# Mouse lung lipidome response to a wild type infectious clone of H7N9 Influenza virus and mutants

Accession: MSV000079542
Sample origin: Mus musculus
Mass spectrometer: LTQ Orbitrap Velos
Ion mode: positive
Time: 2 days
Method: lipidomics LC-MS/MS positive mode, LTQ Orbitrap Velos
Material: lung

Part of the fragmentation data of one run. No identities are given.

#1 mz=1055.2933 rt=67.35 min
416.0360|16%
415.0349|31%
360.0277|32%
359.0274|60%
356.0689|54%
355.0683|100%
344.9751|20%
342.0172|17%
341.0167|34%
300.0614|29%
299.0607|79%
286.0091|13%
285.0088|48%
282.0504|23%
281.0501|66%
239.0940|47%
226.0424|15%
225.0420|64%
222.0841|22%
221.0835|90%
167.0547|21%
149.0443|84%

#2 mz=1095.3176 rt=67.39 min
1079.2404|100%
1077.9861|66%
1051.9980|38%
1050.1211|20%
1036.0579|15%
1034.0452|10%
1023.1426|11%
978.0363|25%
950.9528|35%
931.8456|22%
922.0447|23%
902.2844|37%
839.6858|24%
817.5820|18%
777.6836|15%
773.5052|12%
725.9999|17%
530.7050|19%
499.3132|38%
363.2918|7%
341.2229|19%
224.0984|12%

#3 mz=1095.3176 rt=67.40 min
1078.1246|88%
1077.2231|100%
1075.3970|35%
1065.8053|18%
1063.2742|13%
1058.9230|31%
1052.2041|16%
1013.8523|13%
1003.2853|12%
876.4832|12%
868.1503|12%
849.1276|12%
831.6954|22%
804.8147|14%
793.7914|13%
754.6038|18%
604.8362|14%
558.4724|13%
547.4379|18%
535.5706|12%
465.5225|14%
443.3887|13%

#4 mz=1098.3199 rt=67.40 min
1081.0714|67%
1080.0476|63%
1052.1346|64%
1038.0822|30%
1036.0354|100%
1024.2975|42%
992.8629|40%
950.0381|53%
896.1145|42%
894.7397|29%
854.6079|38%
825.8905|36%
810.7812|28%
782.4360|26%
778.8613|61%
755.7679|33%
623.6259|50%
619.4240|38%
545.5361|41%
515.7797|38%
443.1539|83%
430.3596|28%

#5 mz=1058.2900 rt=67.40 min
361.0233|38%
360.0278|27%
359.0273|29%
357.0666|67%
356.0687|51%
355.0684|58%
343.0140|24%
341.0159|24%
301.0574|44%
300.0604|37%
299.0605|67%
285.0084|30%
283.0473|28%
281.0504|48%
239.0940|35%
227.0387|28%
226.0437|22%
225.0421|60%
223.0794|33%
222.0833|28%
221.0830|91%
149.0442|100%

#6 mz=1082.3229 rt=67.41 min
1066.1727|58%
1065.0042|100%
1054.0254|11%
1038.3652|20%
1024.8142|10%
1022.7699|41%
1019.1897|11%
1008.0320|12%
997.8700|11%
995.6016|28%
901.6838|11%
523.6603|15%
506.3469|14%
504.2901|15%
503.2704|17%
500.2960|15%
431.4328|16%
430.0945|15%
429.3369|11%
355.1372|28%
340.9942|11%
281.0032|13%

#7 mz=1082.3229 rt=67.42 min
1064.9613|49%
1064.1395|100%
1046.1920|23%
1024.1560|32%
1023.3595|12%
1022.2130|24%
1021.0157|14%
1020.0454|18%
1008.1136|19%
1004.9675|14%
1003.9280|11%
994.3346|17%
938.0475|10%
899.8771|10%
837.7736|12%
809.7528|12%
799.1727|24%
506.4781|15%
503.2336|31%
429.1473|11%
355.0497|35%
280.9937|12%

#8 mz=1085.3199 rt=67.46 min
1068.2271|59%
1067.0419|100%
1053.0856|13%
1049.6752|15%
1040.3766|22%
1026.6115|31%
1025.7780|25%
1022.2468|17%
1011.1422|18%
1004.1237|24%
1002.2072|25%
1000.9319|19%
923.9176|41%
898.7722|20%
832.5779|32%
815.5599|20%
797.1915|29%
786.9960|15%
429.2720|15%
356.0988|19%
355.1265|26%
328.0488|13%

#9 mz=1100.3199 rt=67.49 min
1083.1619|69%
1082.1243|97%
1068.5939|37%
1064.7496|24%
1051.4731|61%
1042.0565|28%
1039.8887|100%
1027.1942|79%
1001.7168|27%
998.9402|36%
981.7002|24%
969.8132|65%
968.0684|28%
952.8879|51%
938.6765|39%
851.5439|27%
829.0433|27%
817.8920|26%
805.7795|24%
439.3587|25%
436.4490|35%
428.9890|27%

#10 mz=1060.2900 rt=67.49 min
417.0341|34%
361.0239|56%
359.0292|37%
357.0659|87%
356.0688|61%
355.0713|39%
343.0142|36%
301.0578|71%
300.0600|40%
299.0604|45%
287.0063|34%
285.0066|35%
283.0473|42%
282.0511|35%
239.0940|31%
227.0380|37%
225.0428|59%
223.0785|39%
222.0840|30%
221.0829|85%
151.0410|43%
149.0442|100%

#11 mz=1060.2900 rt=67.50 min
1060.2898|100%
1043.2242|16%
507.1721|21%
506.1595|20%
505.1404|25%
504.1390|10%
433.2112|15%
432.1385|21%
431.0853|23%
430.0951|18%
359.0272|32%
358.0481|38%
357.0269|65%
356.0719|42%
355.0793|37%
343.0157|16%
284.0487|10%
283.0114|33%
282.0016|16%
281.0274|20%
268.9344|13%
267.0472|11%

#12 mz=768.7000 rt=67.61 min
751.6973|37%
750.6006|8%
627.5720|10%
579.5508|73%
578.5533|41%
577.5135|7%
551.5392|67%
550.5460|43%
549.5136|11%
525.4761|11%
524.5115|10%
523.4891|100%
522.5005|76%
521.5006|20%
497.4634|45%
496.4576|43%
495.4558|99%
494.4693|85%
493.4629|28%
469.4395|35%
468.4562|45%
467.4521|17%

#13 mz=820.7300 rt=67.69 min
803.7805|28%
802.8350|17%
785.8223|3%
603.5944|4%
602.6272|3%
577.5740|6%
576.5641|8%
575.5585|5%
574.5246|2%
550.5953|2%
549.5253|78%
548.5595|100%
547.5446|35%
523.5688|3%
522.5527|5%
521.5158|7%
520.5115|8%
519.5039|4%

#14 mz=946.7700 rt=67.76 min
929.7948|100%
928.7916|4%
911.8019|8%
901.7079|4%
650.5917|3%
649.5536|23%
648.5558|16%
647.5917|7%
625.5326|11%
624.5667|13%
623.5762|4%
619.5975|8%
617.5538|11%
605.4957|3%
603.5612|8%
602.5412|5%
601.5504|78%
600.5605|76%
599.5555|28%
338.2590|3%
337.3220|4%
311.1797|4%

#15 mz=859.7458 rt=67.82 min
842.7528|100%
841.7601|27%
840.8259|6%
824.8390|8%
823.9429|7%
799.7037|9%
772.2518|6%
718.7743|16%
674.6196|7%
632.6429|5%
604.6636|13%
603.5667|22%
602.5685|12%
601.5010|6%
600.6266|9%
577.5338|7%
563.5771|8%
562.5357|8%
561.5731|8%
560.4754|9%
559.4924|6%
523.5707|5%

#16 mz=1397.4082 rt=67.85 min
1380.5714|11%
1349.4902|100%
1127.3966|18%
701.6139|13%
612.5223|7%

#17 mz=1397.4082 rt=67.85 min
1348.3470|100%
1346.9596|16%
1335.6855|8%
1236.1234|6%
1143.8633|8%
1126.4089|9%
1124.6986|3%
998.0634|9%
608.3182|6%

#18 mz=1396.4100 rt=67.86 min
1378.3719|11%
1352.3851|12%
1348.3385|6%
1347.4830|100%
1344.3915|7%
1336.3109|9%
1290.4856|5%
1238.4388|5%
1204.0399|5%
1144.0853|5%
1138.2919|4%
1134.6951|9%
1125.3567|32%
1115.0148|5%
1051.5352|7%
1050.1376|10%
903.2715|4%
821.5262|9%
707.6783|5%
621.2890|8%
607.1622|4%
371.4491|6%

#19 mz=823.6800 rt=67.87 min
805.8073|5%
764.6826|7%
624.5502|6%
623.5511|31%
601.5763|3%
597.5414|16%
596.5155|11%
595.5344|67%
576.5689|3%
575.5667|3%
573.5448|6%
570.4905|16%
569.5139|100%
567.5142|10%
550.5476|3%
547.5286|10%
544.4963|9%
543.5079|59%
542.4866|5%
541.4941|32%
521.5424|7%
519.5713|3%

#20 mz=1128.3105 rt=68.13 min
429.0851|16%
415.0342|24%
400.9844|13%
360.0270|29%
359.0273|74%
356.0691|36%
355.0683|100%
344.9753|18%
342.0164|18%
341.0162|43%
300.0616|24%
299.0604|73%
286.0084|14%
285.0085|41%
281.0500|57%
239.0938|51%
226.0425|13%
225.0417|75%
222.0833|14%
221.0833|89%
167.0548|19%
149.0443|79%

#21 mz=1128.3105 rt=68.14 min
475.0012|5%
429.0876|19%
418.9938|9%
415.0351|27%
400.9832|15%
359.0273|78%
355.0686|100%
344.9751|16%
341.0167|50%
326.9641|4%
299.0607|70%
295.1018|6%
285.0085|40%
281.0501|57%
266.9981|6%
239.0939|40%
225.0420|61%
221.0835|83%
209.0100|4%
207.0312|5%
167.0546|15%
149.0443|66%

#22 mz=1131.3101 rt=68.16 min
361.0245|26%
360.0276|29%
359.0269|42%
355.0687|25%
344.9745|18%
342.0175|17%
341.0161|25%
301.0577|20%
300.0613|28%
299.0605|63%
287.0054|19%
286.0083|20%
285.0084|60%
282.0504|23%
281.0502|43%
239.0937|38%
226.0417|23%
225.0419|65%
222.0832|21%
221.0833|71%
167.0545|22%
149.0442|100%

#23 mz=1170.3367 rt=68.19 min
1154.0847|64%
1153.2225|100%
1136.8319|44%
1126.0266|28%
1119.1244|47%
1115.8719|37%
1114.0625|65%
1111.7804|20%
1060.1173|24%
1057.8601|54%
1035.6064|24%
964.0898|21%
923.2135|48%
919.6184|17%
838.9065|32%
838.0168|55%
763.7482|49%
635.5829|33%
545.5831|35%
339.2496|25%
281.1034|19%
258.1010|18%

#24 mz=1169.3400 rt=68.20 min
1152.0563|27%
1151.1442|100%
1125.3533|19%
1124.1421|13%
1115.5565|24%
1113.9470|14%
1109.0558|83%
1106.3258|23%
1088.3246|18%
1065.9750|24%
1054.2904|19%
1051.3253|14%
1032.4656|13%
1026.2977|15%
980.3975|19%
905.0740|18%
785.4169|20%
752.5448|13%
650.7568|19%
607.9050|14%
558.2206|15%
329.1840|21%

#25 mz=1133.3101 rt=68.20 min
362.0244|26%
361.0246|45%
360.0276|38%
359.0280|42%
358.0667|30%
357.0661|62%
356.0691|56%
355.0680|54%
343.0133|33%
341.0164|28%
301.0575|46%
300.0611|37%
299.0607|58%
285.0081|31%
283.0476|30%
281.0503|46%
239.0940|37%
225.0418|66%
223.0796|31%
222.0836|37%
221.0833|82%
149.0442|100%

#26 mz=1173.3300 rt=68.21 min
1156.1294|100%
1155.1461|78%
1138.1089|76%
1120.2463|50%
1117.4640|55%
1114.0737|37%
1109.8571|32%
1078.7161|31%
1049.8381|55%
986.0946|33%
973.0479|30%
921.7145|76%
920.7310|54%
915.8580|39%
786.3995|32%
742.7000|36%
716.7797|31%
705.5973|38%
669.2852|36%
465.3692|32%
428.9642|51%
356.1709|45%

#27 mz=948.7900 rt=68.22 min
932.8580|2%
931.8066|100%
913.8491|5%
693.5496|2%
653.6734|6%
652.6017|4%
651.5913|18%
650.5708|12%
649.5970|7%
648.5625|3%
645.6228|3%
627.5533|5%
626.5894|4%
625.6348|4%
621.6522|4%
619.5651|4%
605.5952|3%
603.6644|4%
602.5938|4%
601.5656|13%
600.5728|13%
599.5540|5%

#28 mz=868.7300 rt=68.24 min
851.7349|24%
623.5491|14%
595.5305|15%
549.5101|3%
524.2416|4%
523.5264|100%
311.2449|7%
293.2433|4%

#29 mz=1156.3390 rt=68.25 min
1140.1698|100%
1139.1069|56%
1130.4034|28%
1124.7898|16%
1122.0775|25%
1104.1399|23%
1099.1099|33%
1097.0962|38%
1081.3231|17%
1079.1931|37%
1057.5474|17%
1033.0488|20%
970.3853|35%
879.2043|28%
868.8895|19%
865.6744|20%
744.7642|14%
684.0300|13%
430.2160|15%
429.4287|42%
415.0740|14%
355.0522|14%

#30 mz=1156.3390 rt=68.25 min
1139.1194|76%
1137.9896|100%
1126.0504|46%
1123.8607|35%
1121.1743|56%
1120.3956|73%
1096.1597|89%
1094.0389|34%
1092.9293|28%
1090.8256|75%
1054.9402|56%
1038.1947|30%
1021.1222|31%
981.7927|32%
952.1084|32%
871.9092|36%
853.9934|26%
816.7480|26%
577.2069|62%
503.2088|35%
429.0876|97%
355.1035|36%

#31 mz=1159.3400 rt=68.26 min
1142.1112|70%
1141.1537|100%
1139.9915|43%
1124.8270|54%
1114.3319|40%
1106.1665|41%
1096.1525|31%
1047.9723|44%
982.1838|29%
954.0509|33%
853.9910|25%
837.8158|30%
757.6189|27%
679.8084|27%
659.6285|38%
603.6703|32%
503.2841|26%
430.3245|30%
429.1356|33%
357.1892|38%
299.2603|27%
295.1231|26%

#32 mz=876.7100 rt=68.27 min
624.5881|2%
623.5516|5%
622.5441|35%
621.5707|76%
620.7556|4%
619.5613|7%
600.5919|3%
599.6005|6%
598.5669|7%
597.5575|16%
596.5559|42%
595.5813|100%
594.7189|7%
593.5710|13%
574.6003|4%
573.5859|8%

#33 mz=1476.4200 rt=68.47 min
1447.0146|10%
1440.2708|23%
1428.8816|9%
1427.5594|100%
1426.5001|5%
1130.1387|3%
1063.1729|16%
980.2802|6%
943.9399|15%
901.7388|11%
877.7432|6%
876.4973|11%
875.4261|74%
873.5059|29%
758.5171|10%
754.9083|11%
685.1165|5%
603.7363|10%
601.5840|29%

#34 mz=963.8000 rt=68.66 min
947.5052|9%
946.8448|100%
945.9530|56%
945.0581|9%
931.6875|14%
928.8354|44%
904.8107|10%
903.7761|24%
863.9723|9%
780.9039|10%
707.6600|11%
671.6107|8%
664.7275|14%
663.5776|10%
647.9255|9%
635.5481|10%
634.6071|10%
618.7135|7%
617.7451|10%
602.6389|21%
601.5794|11%
599.5466|9%

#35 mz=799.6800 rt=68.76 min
781.8147|3%
599.5735|32%
577.6113|5%
573.5363|3%
572.5524|10%
571.5455|100%
553.6189|3%
552.5958|3%
551.5479|3%
549.5553|13%
546.5025|4%
545.5115|40%
544.4990|9%
543.5172|93%
526.5764|3%
525.5457|4%
524.5563|3%
523.5715|7%
521.5654|11%
518.4810|3%
517.4909|29%
495.5271|5%

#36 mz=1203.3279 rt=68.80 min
415.0340|10%
400.9828|15%
360.0276|21%
359.0270|66%
356.0685|11%
355.0688|25%
344.9748|30%
342.0173|12%
341.0162|34%
300.0610|24%
299.0605|81%
286.0092|15%
285.0085|58%
282.0507|18%
281.0499|57%
239.0939|41%
226.0420|15%
225.0418|84%
222.0840|14%
221.0833|78%
167.0547|19%
149.0442|100%

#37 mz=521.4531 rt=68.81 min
521.4453|100%
503.4933|6%
447.4173|10%
321.3088|5%
293.2011|6%
285.1889|13%
265.1848|34%
257.1397|5%
247.1778|8%
239.1313|6%
237.1481|46%
219.1359|13%
211.1058|33%
209.1204|8%
183.1093|16%
151.0721|4%
149.0770|8%
137.0348|8%
135.0319|12%
123.0234|10%
121.0501|8%
109.0685|9%

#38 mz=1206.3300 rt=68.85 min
1188.2633|17%
1173.3529|37%
506.1143|24%
505.1501|44%
504.0963|39%
503.1808|41%
432.0863|33%
431.0608|97%
430.0692|62%
429.1406|100%
359.0546|16%
358.0047|15%
357.0091|45%
356.0996|45%
355.0796|78%
343.0440|27%
342.0587|24%
340.9650|56%
327.0144|25%
283.0555|20%
282.0729|24%
281.0390|48%

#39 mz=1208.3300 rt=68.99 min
1208.3428|100%
1191.2780|42%
1175.3137|40%
507.1959|36%
506.1651|48%
505.0546|64%
433.1909|38%
432.0949|52%
431.1812|86%
430.1162|44%
429.1022|40%
359.1797|35%
358.0700|44%
357.1345|66%
356.1642|44%
355.0859|53%
343.0927|52%
342.0278|38%
341.0509|31%
283.1094|33%
282.0657|32%
281.0533|52%

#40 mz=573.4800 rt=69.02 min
555.5311|12%
517.5055|57%
499.4959|47%
481.5008|18%
337.3191|29%
335.2777|8%
319.3008|100%
311.2514|34%
301.2691|9%
293.2498|11%
263.2537|63%
245.2218|26%
237.1864|55%
219.2265|16%
177.1261|8%
175.1408|9%
163.1266|14%
161.1291|9%
149.0929|15%
137.0582|7%
135.0805|16%
121.0845|9%

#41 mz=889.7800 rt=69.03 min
872.8091|100%
871.8441|13%
854.7244|23%
618.5306|40%
617.5708|11%
616.5845|12%
615.4984|5%
609.6459|4%
607.6086|5%
602.5072|13%
601.5793|3%
592.5646|17%
591.5565|10%
590.5211|28%
589.5058|15%
578.5930|5%
577.5182|3%
576.5543|12%
575.5398|11%
574.5410|12%
573.5775|5%
550.6303|3%

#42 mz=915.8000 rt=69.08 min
899.8904|3%
898.7618|100%
897.9601|20%
897.1830|5%
880.7238|14%
856.8253|3%
855.7820|11%
659.5997|4%
635.6562|5%
633.5665|4%
618.5345|8%
617.6227|3%
616.5789|17%
615.6002|8%
604.6207|6%
603.5620|3%
601.6715|6%
600.6118|4%
599.8345|3%
576.6074|3%
575.5428|5%
573.4630|3%

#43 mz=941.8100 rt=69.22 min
924.8444|55%
923.8925|100%
909.8611|12%
906.0271|19%
899.9448|14%
883.6808|19%
882.8923|16%
882.1354|24%
876.8003|11%
854.0225|13%
811.9808|12%
699.6571|16%
685.7180|39%
661.7634|22%
659.6998|14%
616.6199|29%
614.5503|14%
613.6863|28%
602.7584|14%
601.6006|14%
576.6560|11%
505.5222|12%

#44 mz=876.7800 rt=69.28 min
859.8938|100%
859.1140|7%
841.8397|11%
623.6636|5%
621.5825|22%
605.6416|4%
604.6777|6%
603.6118|20%
602.6093|22%
601.6373|14%
600.6426|5%
599.5795|5%
597.5912|26%
595.5256|7%
581.5860|3%
580.6196|6%
579.5754|21%
578.5988|26%
577.6029|23%
576.6064|16%
575.5957|12%
574.6539|2%

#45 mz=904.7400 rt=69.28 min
647.5703|2%
626.5881|3%
625.5729|6%
624.5569|52%
623.5707|100%
622.6001|37%
621.6002|75%
602.5807|4%
601.5955|8%
600.5697|3%
599.6021|4%

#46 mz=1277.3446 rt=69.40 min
1261.3701|11%
1245.3873|18%
577.2004|14%
505.1768|37%
504.1841|30%
503.1608|44%
431.1567|36%
430.0509|39%
429.0736|90%
371.1678|9%
357.0906|35%
356.1421|47%
355.0281|100%
343.1376|14%
342.0138|19%
341.0374|54%
326.9616|20%
325.0664|20%
283.0425|11%
282.1261|13%
281.0079|53%
267.1495|11%

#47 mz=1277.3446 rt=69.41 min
1260.3981|6%
1244.2863|16%
1243.4938|10%
577.2067|12%
504.1105|28%
503.1237|46%
430.0687|34%
429.1035|84%
416.0478|5%
415.0005|8%
369.2080|7%
356.0689|43%
355.0431|100%
341.9678|13%
341.0721|37%
326.9437|7%
326.0348|7%
325.0060|11%
295.0425|6%
282.0637|11%
281.0164|38%
266.9764|7%

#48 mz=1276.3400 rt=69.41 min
1259.4069|5%
1243.3402|10%
1242.5383|6%
1241.5153|2%
799.2814|2%
577.1812|10%
503.7983|2%
503.0962|59%
429.8922|4%
429.0881|96%
415.0572|11%
369.0650|5%
355.9858|3%
355.0730|100%
341.0077|36%
326.9254|13%
325.0205|9%
295.1520|3%
281.0528|55%
266.9754|8%
265.0238|5%

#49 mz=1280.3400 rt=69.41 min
1247.4075|18%
1246.5015|13%
1024.6499|19%
506.1549|22%
505.1988|38%
504.3159|44%
503.0409|33%
433.1309|13%
432.1368|25%
431.0803|70%
430.1268|53%
429.1146|81%
358.1558|18%
357.0888|49%
356.0477|39%
355.1209|100%
342.9792|20%
342.1198|25%
340.9775|54%
283.1006|23%
282.1281|21%
281.0549|62%

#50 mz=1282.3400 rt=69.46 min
1249.2772|32%
1248.5499|22%
507.1571|35%
506.1346|53%
505.2105|48%
504.1016|18%
433.1821|31%
432.1949|44%
431.1492|97%
430.1667|53%
429.1497|39%
359.0813|21%
358.1556|41%
357.1621|100%
356.0998|70%
355.0966|55%
344.1116|20%
343.0720|46%
341.0607|23%
283.0688|21%
282.0840|25%
281.0502|33%

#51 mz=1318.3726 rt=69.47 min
1301.1510|6%
1300.3866|100%
1258.3203|27%
1256.4628|28%
1230.4497|5%
1223.9866|14%
1150.2351|17%
1112.8596|20%
1062.1976|24%
1061.3539|17%
839.6674|35%
811.6575|9%
797.8745|10%
787.9460|26%
711.3818|6%
691.4922|16%
643.9197|19%
618.7925|8%
510.4060|19%
497.4527|14%
459.0265|21%
427.2425|33%

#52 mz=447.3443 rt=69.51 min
431.1089|2%
307.1714|28%
289.9638|2%
289.0710|100%
149.0114|6%
141.0731|69%
99.0785|16%
85.1167|16%

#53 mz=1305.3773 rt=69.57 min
1288.3396|38%
1261.2328|100%
1260.1636|13%
1258.3386|20%
1246.3171|59%
1244.7534|62%
1228.1672|22%
1206.1456|22%
1193.4087|11%
1187.0822|12%
1142.1431|25%
1136.9675|19%
1123.1779|34%
1100.8589|13%
1067.0710|32%
1058.6815|5%
939.7281|29%
930.1327|16%
748.6169|7%
747.6194|16%
534.4976|20%
429.1838|21%

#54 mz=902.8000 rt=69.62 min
885.8596|100%
884.8458|13%
647.5406|34%
645.5796|8%
629.6963|10%
628.6985|13%
627.6796|8%
625.6747|7%
621.5609|20%
605.6272|15%
604.5685|12%
603.6141|17%
602.6659|15%
601.5629|10%
600.6410|8%
599.5782|24%
581.5695|15%
580.5807|28%
579.5966|23%
578.5944|14%
577.6006|9%
573.6198|6%

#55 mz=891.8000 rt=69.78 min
874.9105|92%
873.8639|55%
856.8674|32%
831.8409|30%
635.6285|34%
623.6306|32%
621.6146|27%
620.5831|42%
619.7316|18%
618.6647|37%
611.6239|100%
609.6785|41%
597.6338|20%
592.6603|82%
591.6584|59%
590.7284|27%
578.6030|19%
576.6392|50%
575.8474|17%
551.6567|17%
550.5897|40%
549.6278|23%

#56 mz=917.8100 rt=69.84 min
900.9565|100%
899.8403|45%
882.9507|58%
857.7434|21%
661.6934|17%
660.7954|15%
637.6705|30%
635.6256|15%
620.6313|35%
619.7263|16%
618.5657|97%
617.6846|26%
616.7134|16%
615.5283|17%
605.6371|14%
604.6494|34%
602.6398|25%
601.6971|40%
577.5731|17%
575.6536|23%
552.7264|16%
550.5498|13%

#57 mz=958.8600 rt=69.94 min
941.9689|23%
940.8153|100%
916.8667|20%
913.6925|37%
899.7404|17%
898.7357|19%
866.8768|19%
702.7018|39%
701.7792|31%
676.8383|23%
659.9816|19%
654.6256|17%
650.5911|15%
639.6930|19%
631.7433|14%
629.6432|18%
627.6978|18%
603.5533|30%
589.4521|19%
579.6392|21%
577.5430|40%
576.6956|50%

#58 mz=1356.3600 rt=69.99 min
1282.5332|19%
1232.9976|80%
1192.1271|26%
1152.2504|39%
1149.8740|47%
1067.8799|34%
432.0165|100%
430.1635|22%
429.1373|91%
357.1601|56%
355.9513|15%
355.2359|58%
283.0800|27%
282.2661|48%

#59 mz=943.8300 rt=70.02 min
926.9794|25%
925.9636|100%
901.4851|18%
884.7605|19%
883.7941|11%
707.5602|14%
687.5720|27%
663.7606|17%
661.6894|38%
660.5127|17%
615.6433|20%
614.7467|18%
608.7073|10%
604.5995|26%
603.5714|21%
602.6442|32%
601.5928|14%
578.7375|18%
577.8641|20%
576.6660|14%
349.3381|16%
289.3484|14%

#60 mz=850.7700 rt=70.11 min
833.7549|13%
815.7823|2%
605.5546|8%
604.5735|5%
579.5472|16%
578.5303|17%
577.5436|100%
576.5592|79%
575.5497|20%
553.5572|36%
552.5469|38%
551.5748|25%
550.5360|12%
549.5572|7%
548.5121|4%
